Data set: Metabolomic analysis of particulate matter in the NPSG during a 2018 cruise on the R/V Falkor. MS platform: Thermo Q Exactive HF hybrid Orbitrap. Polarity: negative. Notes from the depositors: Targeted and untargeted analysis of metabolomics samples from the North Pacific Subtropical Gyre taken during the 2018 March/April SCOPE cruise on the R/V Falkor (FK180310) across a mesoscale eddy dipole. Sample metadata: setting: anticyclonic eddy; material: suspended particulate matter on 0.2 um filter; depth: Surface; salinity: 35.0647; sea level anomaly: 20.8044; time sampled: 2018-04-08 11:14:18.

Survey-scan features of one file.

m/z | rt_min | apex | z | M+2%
110.035 | 5.61 | 2.4e5 | - | -
75.008 | 5.61 | 2.0e5 | - | -
114.018 | 5.61 | 1.8e5 | - | -
290.133 | 5.61 | 1.4e5 | - | -
203.056 | 5.61 | 1.3e5 | - | -
146.071 | 5.61 | 1.3e5 | - | -
199.134 | 5.61 | 1.1e5 | - | -
227.201 | 5.63 | 1.2e5 | - | -
231.124 | 5.63 | 1.2e5 | - | -
311.169 | 5.63 | 1.1e5 | - | -
260.122 | 5.63 | 1.1e5 | - | -
219.087 | 5.64 | 5.2e5 | - | -
116.071 | 5.64 | 2.9e5 | - | -
111.055 | 5.64 | 2.5e5 | - | -
95.024 | 5.64 | 2.3e5 | - | -
217.071 | 5.64 | 1.9e5 | - | -
301.129 | 5.64 | 1.8e5 | - | -
191.092 | 5.64 | 1.6e5 | - | -
198.078 | 5.64 | 1.2e5 | - | -
172.062 | 5.64 | 1.2e5 | - | -
108.019 | 5.64 | 1.1e5 | - | -
283.119 | 5.64 | 9.0e4 | - | -
131.083 | 5.66 | 1.9e5 | - | -
61.010 | 5.66 | 1.8e5 | - | -
60.974 | 5.66 | 1.7e5 | - | -
345.156 | 5.66 | 1.6e5 | - | -
146.035 | 5.67 | 1.4e5 | - | -
349.187 | 5.67 | 1.3e5 | - | -
74.024 | 5.67 | 1.3e5 | - | -
389.182 | 5.69 | 1.4e5 | - | -
285.135 | 5.69 | 1.3e5 | - | -
359.171 | 5.69 | 1.3e5 | - | -
124.998 | 5.69 | 1.2e5 | - | -
167.071 | 5.69 | 9.2e4 | - | -
210.078 | 5.69 | 7.6e4 | - | -
177.076 | 5.70 | 5.1e5 | - | -
61.017 | 5.70 | 4.0e5 | - | -
178.071 | 5.70 | 3.3e5 | - | -
393.213 | 5.70 | 1.5e5 | - | -
287.150 | 5.70 | 1.3e5 | - | -
321.156 | 5.70 | 1.2e5 | - | -
315.182 | 5.70 | 8.8e4 | - | -
92.024 | 5.72 | 5.7e5 | - | -
65.013 | 5.72 | 5.5e5 | - | -
68.013 | 5.72 | 5.1e5 | - | -
317.161 | 5.72 | 3.9e5 | - | -
162.041 | 5.72 | 2.2e5 | - | -
93.008 | 5.72 | 2.2e5 | - | -
125.035 | 5.72 | 1.9e5 | - | -
100.039 | 5.72 | 1.5e5 | - | -
97.040 | 5.72 | 1.4e5 | - | -
96.056 | 5.72 | 1.3e5 | - | -
165.077 | 5.72 | 1.2e5 | - | -
108.056 | 5.72 | 1.1e5 | - | -
387.203 | 5.72 | 7.9e4 | - | -
185.045 | 5.73 | 9.2e4 | - | -
389.218 | 5.75 | 1.1e5 | - | -
60.870 | 5.76 | 5.0e5 | - | -
245.103 | 5.76 | 3.8e5 | - | -
329.161 | 5.76 | 1.5e5 | - | -
84.008 | 5.76 | 1.4e5 | - | -
125.060 | 5.76 | 1.1e5 | - | -
220.091 | 5.76 | 9.4e4 | - | -
449.240 | 5.78 | 9.7e4 | - | -
61.009 | 5.79 | 1.3e5 | - | -
185.118 | 5.79 | 1.0e5 | - | -
213.113 | 5.79 | 8.6e4 | - | -
105.935 | 5.79 | 6.9e4 | - | -
151.062 | 5.81 | 1.8e5 | - | -
85.998 | 5.81 | 9.6e4 | - | -
166.050 | 5.81 | 9.4e4 | - | -
61.003 | 5.82 | 3.0e5 | - | -
60.974 | 5.82 | 1.6e5 | - | -
157.086 | 5.82 | 1.5e5 | - | -
343.176 | 5.82 | 9.3e4 | - | -
123.044 | 5.84 | 1.1e5 | - | -
259.082 | 5.84 | 9.9e4 | - | -
235.119 | 5.86 | 3.7e5 | - | -
205.108 | 5.86 | 1.4e5 | - | -
169.086 | 5.86 | 1.3e5 | - | -
180.957 | 5.86 | 1.3e5 | - | -
150.055 | 5.86 | 9.9e4 | - | -
86.024 | 5.87 | 3.9e5 | - | -
171.067 | 5.87 | 3.5e5 | - | -
139.016 | 5.87 | 3.3e5 | - | -
81.045 | 5.87 | 3.3e5 | - | -
124.051 | 5.87 | 2.4e5 | - | -
247.119 | 5.87 | 2.1e5 | - | -
331.177 | 5.87 | 2.1e5 | - | -
277.166 | 5.87 | 1.9e5 | - | -
80.916 | 5.87 | 1.3e5 | - | -
74.024 | 5.87 | 1.2e5 | - | -
213.089 | 5.87 | 1.0e5 | - | -
105.045 | 5.89 | 4.9e5 | - | -
92.024 | 5.89 | 4.6e5 | - | -
120.056 | 5.89 | 4.3e5 | - | -
61.027 | 5.89 | 2.7e5 | - | -
307.140 | 5.89 | 2.6e5 | - | -
122.035 | 5.89 | 2.1e5 | - | -
134.071 | 5.89 | 1.4e5 | - | -
60.979 | 5.89 | 1.2e5 | - | -
137.035 | 5.89 | 1.1e5 | - | -
78.918 | 5.89 | 1.1e5 | - | -
135.970 | 5.90 | 4.6e5 | - | -
227.312 | 5.90 | 1.9e5 | - | -
169.050 | 5.90 | 8.7e4 | - | -
204.095 | 5.90 | 8.3e4 | - | -
121.051 | 5.92 | 3.7e5 | - | -
287.114 | 5.92 | 1.7e5 | - | -
283.119 | 5.93 | 1.0e5 | - | -
60.967 | 5.95 | 5.7e5 | - | -
148.051 | 5.95 | 4.5e5 | - | -
93.008 | 5.95 | 1.3e5 | - | -
172.062 | 5.95 | 1.2e5 | - | -
117.055 | 5.96 | 1.5e5 | - | -
215.165 | 5.96 | 1.3e5 | - | -
127.075 | 5.96 | 7.9e4 | - | -
199.097 | 5.98 | 1.4e5 | - | -
109.005 | 5.98 | 1.2e5 | - | -
267.074 | 5.98 | 1.2e5 | - | -
293.124 | 5.99 | 1.2e5 | - | -
124.998 | 5.99 | 1.1e5 | - | -
247.082 | 6.01 | 1.0e5 | - | -
85.998 | 6.02 | 8.0e4 | - | -
172.976 | 6.02 | 7.7e4 | - | -
203.082 | 6.04 | 1.5e5 | - | -
373.187 | 6.04 | 1.4e5 | - | -
285.135 | 6.04 | 1.2e5 | - | -
79.956 | 6.04 | 9.1e4 | - | -
257.140 | 6.05 | 1.7e5 | - | -
213.073 | 6.05 | 1.0e5 | - | -
61.027 | 6.07 | 2.3e5 | - | -
283.119 | 6.07 | 1.7e5 | - | -
359.171 | 6.07 | 7.9e4 | - | -
120.056 | 6.08 | 4.8e5 | - | -
61.017 | 6.08 | 4.7e5 | - | -
130.040 | 6.08 | 3.8e5 | - | -
157.051 | 6.08 | 3.7e5 | - | -
60.869 | 6.08 | 3.7e5 | - | -
172.062 | 6.08 | 1.4e5 | - | -
229.072 | 6.08 | 1.1e5 | - | -
92.024 | 6.10 | 4.5e5 | - | -
136.051 | 6.10 | 3.4e5 | - | -
60.975 | 6.10 | 1.4e5 | - | -
61.009 | 6.12 | 1.4e5 | - | -
315.145 | 6.13 | 2.4e5 | - | -
143.034 | 6.13 | 1.1e5 | - | -
105.935 | 6.13 | 8.8e4 | - | -
60.967 | 6.15 | 5.2e5 | - | -
111.019 | 6.15 | 1.6e5 | - | -
60.016 | 6.15 | 1.3e5 | - | -
134.071 | 6.15 | 1.2e5 | - | -
200.173 | 6.15 | 1.1e5 | - | -
325.184 | 6.15 | 1.1e5 | - | -
78.918 | 6.15 | 9.9e4 | - | -
161.081 | 6.16 | 5.6e5 | - | -
60.870 | 6.16 | 5.3e5 | - | -
127.039 | 6.16 | 3.3e5 | - | -
61.002 | 6.18 | 4.5e5 | - | -
227.202 | 6.18 | 1.4e5 | - | -
319.140 | 6.18 | 1.2e5 | - | -
61.027 | 6.22 | 2.2e5 | - | -
162.066 | 6.22 | 1.8e5 | - | -
345.156 | 6.22 | 1.2e5 | - | -
169.086 | 6.22 | 8.9e4 | - | -
129.055 | 6.24 | 4.9e5 | - | -
61.004 | 6.24 | 1.6e5 | - | -
80.011 | 6.24 | 1.4e5 | - | -
299.150 | 6.24 | 1.1e5 | - | -
277.166 | 6.24 | 1.0e5 | - | -
331.140 | 6.25 | 1.4e5 | - | -
194.905 | 6.25 | 1.4e5 | - | -
61.017 | 6.27 | 5.0e5 | - | -
227.310 | 6.27 | 1.9e5 | - | -
80.916 | 6.27 | 1.4e5 | - | -
96.984 | 6.27 | 8.2e4 | - | -
136.039 | 6.28 | 2.0e5 | - | -
336.328 | 6.28 | 1.1e5 | - | -
134.035 | 6.30 | 3.7e5 | - | -
147.067 | 6.30 | 2.9e5 | - | -
107.024 | 6.30 | 2.2e5 | - | -
137.035 | 6.30 | 9.9e4 | - | -
189.040 | 6.30 | 9.8e4 | - | -
82.040 | 6.31 | 4.7e5 | - | -
83.049 | 6.31 | 1.6e5 | - | -
375.203 | 6.31 | 1.3e5 | - | -
170.996 | 6.31 | 9.2e4 | - | -
321.156 | 6.31 | 7.8e4 | - | -
214.081 | 6.33 | 6.5e4 | - | -
166.050 | 6.36 | 1.2e5 | - | -
293.125 | 6.36 | 1.2e5 | - | -
203.056 | 6.36 | 1.2e5 | - | -
134.981 | 6.36 | 1.1e5 | - | -
301.129 | 6.36 | 1.1e5 | - | -
78.918 | 6.36 | 9.8e4 | - | -
101.023 | 6.37 | 1.6e5 | - | -
61.009 | 6.39 | 1.8e5 | - | -
117.055 | 6.39 | 1.4e5 | - | -
189.113 | 6.39 | 8.3e4 | - | -
82.040 | 6.40 | 5.7e5 | - | -
92.024 | 6.40 | 5.2e5 | - | -
120.056 | 6.40 | 4.9e5 | - | -
82.029 | 6.40 | 4.7e5 | - | -
81.045 | 6.40 | 4.5e5 | - | -
136.051 | 6.40 | 4.2e5 | - | -
123.055 | 6.40 | 4.1e5 | - | -
65.997 | 6.40 | 4.1e5 | - | -
134.035 | 6.40 | 3.6e5 | - | -
150.066 | 6.40 | 3.6e5 | - | -
148.051 | 6.40 | 3.6e5 | - | -
163.062 | 6.40 | 3.1e5 | - | -
95.024 | 6.40 | 2.2e5 | - | -
138.066 | 6.40 | 2.2e5 | - | -
144.056 | 6.40 | 2.1e5 | - | -
198.078 | 6.40 | 1.8e5 | - | -
125.035 | 6.40 | 1.8e5 | - | -
108.056 | 6.40 | 1.7e5 | - | -
111.019 | 6.40 | 1.3e5 | - | -
165.077 | 6.40 | 1.2e5 | - | -
227.092 | 6.40 | 1.1e5 | - | -
60.870 | 6.42 | 5.1e5 | - | -
171.067 | 6.42 | 3.8e5 | - | -
121.051 | 6.42 | 3.5e5 | - | -
186.078 | 6.42 | 2.6e5 | - | -
97.040 | 6.42 | 1.6e5 | - | -
180.957 | 6.42 | 1.6e5 | - | -
149.046 | 6.42 | 1.3e5 | - | -
349.187 | 6.42 | 1.3e5 | - | -
243.160 | 6.42 | 1.1e5 | - | -
129.018 | 6.43 | 3.3e5 | - | -
243.087 | 6.43 | 2.0e5 | - | -
180.052 | 6.43 | 1.1e5 | - | -
373.187 | 6.43 | 1.0e5 | - | -
363.166 | 6.45 | 1.4e5 | - | -
247.082 | 6.45 | 9.3e4 | - | -
120.056 | 6.46 | 4.7e5 | - | -
130.040 | 6.46 | 4.2e5 | - | -
118.040 | 6.46 | 4.2e5 | - | -
162.066 | 6.46 | 2.3e5 | - | -
190.974 | 6.46 | 8.7e4 | - | -
61.017 | 6.48 | 3.8e5 | - | -
293.176 | 6.48 | 1.2e5 | - | -
61.037 | 6.48 | 1.1e5 | - | -
245.139 | 6.48 | 1.0e5 | - | -
242.078 | 6.50 | 1.1e5 | - | -
157.015 | 6.50 | 1.0e5 | - | -
60.976 | 6.50 | 1.0e5 | - | -
299.150 | 6.50 | 8.4e4 | - | -
85.028 | 6.53 | 3.4e5 | - | -
345.155 | 6.53 | 1.5e5 | - | -
60.973 | 6.53 | 1.3e5 | - | -
125.060 | 6.53 | 8.0e4 | - | -
137.035 | 6.54 | 1.5e5 | - | -
96.008 | 6.54 | 1.2e5 | - | -
261.098 | 6.54 | 1.1e5 | - | -
319.140 | 6.54 | 1.1e5 | - | -
108.039 | 6.54 | 8.8e4 | - | -
260.122 | 6.56 | 1.4e5 | - | -
155.001 | 6.56 | 1.2e5 | - | -
60.870 | 6.57 | 5.8e5 | - | -
60.974 | 6.57 | 1.3e5 | - | -
227.201 | 6.57 | 9.8e4 | - | -
172.957 | 6.59 | 5.1e5 | - | -
61.027 | 6.60 | 2.6e5 | - | -
227.129 | 6.60 | 1.3e5 | - | -
114.935 | 6.62 | 5.5e5 | - | -
80.964 | 6.62 | 4.5e5 | - | -
129.055 | 6.62 | 4.3e5 | - | -
189.040 | 6.62 | 1.1e5 | - | -
133.015 | 6.65 | 2.5e5 | - | -
229.144 | 6.65 | 1.9e5 | - | -
235.082 | 6.65 | 1.7e5 | - | -
61.009 | 6.65 | 1.4e5 | - | -
216.089 | 6.65 | 1.3e5 | - | -
136.012 | 6.65 | 1.3e5 | - | -
363.167 | 6.65 | 1.3e5 | - | -
61.017 | 6.66 | 5.4e5 | - | -
111.044 | 6.66 | 1.2e5 | - | -
172.062 | 6.68 | 1.5e5 | - | -
301.166 | 6.68 | 9.5e4 | - | -
273.098 | 6.69 | 2.7e5 | - | -
331.177 | 6.69 | 1.1e5 | - | -
151.039 | 6.69 | 9.1e4 | - | -
60.870 | 6.71 | 4.1e5 | - | -
146.071 | 6.71 | 1.4e5 | - | -
190.021 | 6.71 | 1.4e5 | - | -
160.097 | 6.71 | 1.2e5 | - | -
200.173 | 6.71 | 1.0e5 | - | -
165.019 | 6.72 | 2.4e5 | - | -
134.035 | 6.74 | 4.2e5 | - | -
148.051 | 6.74 | 3.7e5 | - | -
107.043 | 6.74 | 3.5e5 | - | -
122.035 | 6.74 | 2.7e5 | - | -
147.067 | 6.74 | 2.6e5 | - | -
114.019 | 6.74 | 1.9e5 | - | -
227.309 | 6.74 | 1.9e5 | - | -
311.169 | 6.74 | 1.1e5 | - | -
82.029 | 6.75 | 5.9e5 | - | -
92.024 | 6.75 | 5.6e5 | - | -
68.013 | 6.75 | 5.2e5 | - | -
136.051 | 6.75 | 4.9e5 | - | -
81.045 | 6.75 | 4.3e5 | - | -
111.055 | 6.75 | 3.4e5 | - | -
107.024 | 6.75 | 2.9e5 | - | -
138.066 | 6.75 | 2.8e5 | - | -
110.035 | 6.75 | 2.6e5 | - | -
108.019 | 6.75 | 1.6e5 | - | -
111.019 | 6.75 | 1.3e5 | - | -
164.082 | 6.75 | 9.2e4 | - | -
123.901 | 6.77 | 2.3e5 | - | -
257.140 | 6.77 | 1.3e5 | - | -
199.097 | 6.77 | 1.2e5 | - | -
61.002 | 6.78 | 4.1e5 | - | -
299.150 | 6.78 | 1.1e5 | - | -
213.073 | 6.78 | 9.0e4 | - | -
227.306 | 6.80 | 1.9e5 | - | -
61.010 | 6.80 | 1.6e5 | - | -
61.017 | 6.81 | 2.2e5 | - | -
61.009 | 6.81 | 1.4e5 | - | -
119.034 | 6.81 | 1.3e5 | - | -
89.023 | 6.81 | 1.2e5 | - | -
124.998 | 6.81 | 1.1e5 | - | -
187.061 | 6.83 | 2.4e5 | - | -
203.056 | 6.83 | 1.4e5 | - | -
105.045 | 6.84 | 5.3e5 | - | -
157.051 | 6.84 | 5.1e5 | - | -
171.067 | 6.84 | 5.1e5 | - | -
118.040 | 6.84 | 4.6e5 | - | -
133.051 | 6.84 | 4.2e5 | - | -
148.051 | 6.84 | 4.0e5 | - | -
163.062 | 6.84 | 3.6e5 | - | -
189.077 | 6.84 | 3.0e5 | - | -
162.066 | 6.84 | 2.6e5 | - | -
121.028 | 6.84 | 1.9e5 | - | -
61.004 | 6.84 | 1.7e5 | - | -
190.073 | 6.84 | 1.1e5 | - | -
191.056 | 6.84 | 1.1e5 | - | -
199.061 | 6.84 | 1.0e5 | - | -
60.979 | 6.86 | 1.5e5 | - | -
239.140 | 6.86 | 8.3e4 | - | -
157.015 | 6.89 | 1.3e5 | - | -
61.005 | 6.89 | 1.2e5 | - | -
65.013 | 6.92 | 3.9e5 | - | -
175.061 | 6.92 | 3.2e5 | - | -
122.035 | 6.92 | 2.5e5 | - | -
96.056 | 6.92 | 2.0e5 | - | -
99.019 | 6.92 | 1.6e5 | - | -
101.034 | 6.92 | 1.4e5 | - | -
125.035 | 6.92 | 1.3e5 | - | -
161.045 | 6.93 | 4.1e5 | - | -
134.960 | 6.93 | 1.9e5 | - | -
278.133 | 6.93 | 1.2e5 | - | -
245.140 | 6.93 | 1.1e5 | - | -
60.870 | 6.95 | 5.6e5 | - | -
151.025 | 6.95 | 1.5e5 | - | -
363.166 | 6.95 | 9.9e4 | - | -
263.114 | 6.96 | 2.4e5 | - | -
102.055 | 6.96 | 1.0e5 | - | -
135.970 | 6.98 | 3.6e5 | - | -
116.071 | 6.99 | 1.9e5 | - | -
243.087 | 6.99 | 1.3e5 | - | -
71.013 | 6.99 | 1.2e5 | - | -
247.082 | 6.99 | 1.1e5 | - | -
227.202 | 6.99 | 1.1e5 | - | -
123.044 | 6.99 | 9.1e4 | - | -
199.097 | 7.01 | 1.2e5 | - | -
60.869 | 7.03 | 5.7e5 | - | -
132.983 | 7.03 | 4.9e5 | - | -
124.121 | 7.03 | 1.8e5 | - | -
190.974 | 7.03 | 1.2e5 | - | -
134.981 | 7.04 | 1.7e5 | - | -
285.135 | 7.04 | 9.1e4 | - | -
146.024 | 7.04 | 8.9e4 | - | -
157.086 | 7.06 | 1.5e5 | - | -
189.040 | 7.06 | 9.0e4 | - | -
172.976 | 7.07 | 1.3e5 | - | -
155.001 | 7.09 | 2.9e5 | - | -
198.956 | 7.10 | 7.6e4 | - | -
60.974 | 7.13 | 1.7e5 | - | -
133.984 | 7.13 | 1.6e5 | - | -
64.000 | 7.15 | 1.3e5 | - | -
249.098 | 7.15 | 1.0e5 | - | -
101.023 | 7.18 | 1.3e5 | - | -
110.035 | 7.19 | 2.7e5 | - | -
148.961 | 7.19 | 1.0e5 | - | -
299.685 | 7.21 | 5.1e5 | - | -
82.040 | 7.21 | 5.1e5 | - | -
81.045 | 7.21 | 4.8e5 | - | -
148.051 | 7.21 | 4.3e5 | - | -
123.055 | 7.21 | 4.1e5 | - | -
180.841 | 7.21 | 4.1e5 | - | -
136.051 | 7.21 | 3.5e5 | - | -
284.268 | 7.21 | 3.3e5 | - | -
122.035 | 7.21 | 3.2e5 | - | -
163.062 | 7.21 | 3.2e5 | - | -
178.843 | 7.21 | 3.1e5 | - | -
95.024 | 7.21 | 2.8e5 | - | -
138.066 | 7.21 | 2.5e5 | - | -
107.024 | 7.21 | 2.5e5 | - | -
124.051 | 7.21 | 2.1e5 | - | -
